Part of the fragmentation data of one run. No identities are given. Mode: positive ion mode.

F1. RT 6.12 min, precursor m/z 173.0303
[80.993,6],[97.008,8],[99.003,27],[104.009,8],[122.019,69],
[126.998,3],[132.004,19],[150.014,100]

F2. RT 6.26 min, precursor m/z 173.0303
[78.997,3],[80.993,6],[97.008,5],[99.003,24],[104.009,8],
[122.019,78],[132.004,26],[150.014,100]

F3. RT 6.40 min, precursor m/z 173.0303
[80.993,6],[97.008,6],[99.004,29],[104.009,6],[122.020,73],
[126.998,4],[132.004,22],[150.014,100]

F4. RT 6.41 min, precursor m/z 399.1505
[88.996,4],[145.109,3],[268.740,3],[272.089,41],[294.072,88],
[331.163,100],[353.144,5],[399.152,28]

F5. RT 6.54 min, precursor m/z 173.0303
[80.993,6],[97.008,5],[99.004,27],[104.009,7],[122.020,71],
[126.999,3],[132.004,22],[150.014,100]

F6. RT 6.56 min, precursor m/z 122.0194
[56.965,22],[60.987,10],[70.013,16],[78.997,16],[79.018,36],
[80.993,3],[88.023,13],[97.008,16],[99.004,10],[104.009,3],
[122.019,100]

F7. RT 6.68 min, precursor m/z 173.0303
[80.992,5],[97.008,7],[99.003,30],[104.009,6],[122.019,76],
[132.004,23],[150.014,100],[173.030,3]

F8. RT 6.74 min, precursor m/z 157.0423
[56.965,3],[92.058,4],[119.069,42],[120.077,100],[157.043,93]

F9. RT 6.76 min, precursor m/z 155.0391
[72.937,15],[92.058,6],[113.964,13],[119.069,43],[120.077,100]

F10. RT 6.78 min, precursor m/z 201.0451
[119.068,12],[120.077,29],[138.019,4],[154.042,15],[155.046,100],
[166.014,3],[184.025,6]

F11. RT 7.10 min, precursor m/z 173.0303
[80.993,14],[99.003,20],[104.009,17],[108.988,4],[122.019,67],
[130.919,4],[132.004,30],[148.977,5],[150.015,100]

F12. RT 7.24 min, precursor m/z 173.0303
[80.993,5],[97.008,7],[99.003,27],[104.009,8],[122.020,76],
[132.004,22],[150.014,100]

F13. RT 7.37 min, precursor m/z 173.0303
[80.993,6],[97.008,8],[99.003,31],[104.009,6],[122.020,75],
[126.998,3],[132.004,23],[150.014,100]

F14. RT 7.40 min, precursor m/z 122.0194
[56.965,28],[60.987,4],[61.008,3],[70.013,13],[78.997,8],
[79.018,47],[80.993,3],[88.023,12],[97.008,32],[99.003,15],
[104.009,4],[122.019,100]

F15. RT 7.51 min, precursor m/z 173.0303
[80.993,5],[97.008,7],[99.004,28],[104.009,5],[122.019,73],
[126.998,4],[132.004,24],[150.014,100]

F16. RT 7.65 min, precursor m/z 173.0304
[80.993,4],[97.008,6],[99.003,29],[104.009,5],[122.020,72],
[126.999,3],[132.004,21],[150.015,100],[173.030,3]

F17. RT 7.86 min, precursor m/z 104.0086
[58.066,3],[60.081,4],[60.958,100],[60.987,3],[72.009,22],
[78.997,6],[81.015,39],[90.020,18],[97.008,46],[99.003,17]

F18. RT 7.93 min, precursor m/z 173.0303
[80.993,5],[97.008,6],[99.003,28],[104.009,6],[122.020,75],
[126.999,3],[132.004,22],[150.014,100]

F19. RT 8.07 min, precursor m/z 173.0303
[80.993,5],[97.008,6],[99.003,27],[104.009,6],[122.020,74],
[132.004,22],[150.014,100]

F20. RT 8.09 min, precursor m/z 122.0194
[56.965,22],[60.987,2],[61.008,2],[70.013,12],[78.997,7],
[79.018,37],[80.993,2],[88.023,13],[97.008,27],[99.004,13],
[104.009,4],[120.024,2],[122.019,100]

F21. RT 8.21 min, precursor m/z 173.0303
[80.993,5],[97.008,6],[99.003,28],[104.009,5],[122.019,71],
[126.998,3],[132.004,24],[150.014,100]

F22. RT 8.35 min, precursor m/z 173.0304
[80.993,7],[97.008,6],[99.004,27],[104.009,6],[122.019,75],
[126.998,4],[132.004,21],[150.014,100],[173.030,4]

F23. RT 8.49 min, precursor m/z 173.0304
[80.993,5],[97.008,6],[99.004,29],[104.009,6],[122.020,74],
[126.998,4],[132.004,24],[150.015,100]

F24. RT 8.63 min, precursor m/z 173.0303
[80.993,5],[97.008,7],[99.003,28],[104.009,7],[122.019,79],
[126.998,4],[132.004,21],[150.014,100],[173.030,3]

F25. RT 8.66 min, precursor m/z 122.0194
[56.965,24],[60.987,3],[61.008,3],[70.013,10],[78.997,8],
[79.018,43],[80.993,3],[88.023,12],[97.008,29],[99.004,13],
[104.009,3],[122.019,100]

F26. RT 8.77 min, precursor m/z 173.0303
[80.993,5],[97.008,7],[99.003,29],[104.009,6],[108.988,3],
[122.019,73],[126.998,4],[132.004,21],[150.014,100],[173.031,3]

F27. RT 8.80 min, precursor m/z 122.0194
[56.965,25],[60.987,3],[61.008,2],[70.013,13],[78.997,9],
[79.018,46],[80.993,3],[88.023,15],[97.008,31],[99.003,13],
[104.009,4],[122.019,100]

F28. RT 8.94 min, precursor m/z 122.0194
[56.965,25],[58.961,1],[60.987,4],[61.008,2],[70.013,12],
[78.997,8],[79.018,40],[80.993,3],[88.023,13],[97.008,27],
[99.004,15],[104.009,3],[122.020,100]

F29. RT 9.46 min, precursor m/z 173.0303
[80.993,6],[97.008,6],[99.003,29],[104.009,8],[122.019,75],
[126.999,3],[132.004,24],[150.014,100]

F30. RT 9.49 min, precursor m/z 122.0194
[56.965,26],[60.987,2],[61.008,1],[70.013,15],[78.997,8],
[79.018,41],[80.993,4],[88.023,15],[97.008,27],[99.003,14],
[104.009,4],[122.019,100]

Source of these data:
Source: Camellia sinensis
Mass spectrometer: Thermo Q-Exactive Focus
Study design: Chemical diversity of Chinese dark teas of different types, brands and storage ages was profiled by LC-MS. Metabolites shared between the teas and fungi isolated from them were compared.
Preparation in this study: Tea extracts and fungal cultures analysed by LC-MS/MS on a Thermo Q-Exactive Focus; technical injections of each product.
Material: dark tea leaves
Data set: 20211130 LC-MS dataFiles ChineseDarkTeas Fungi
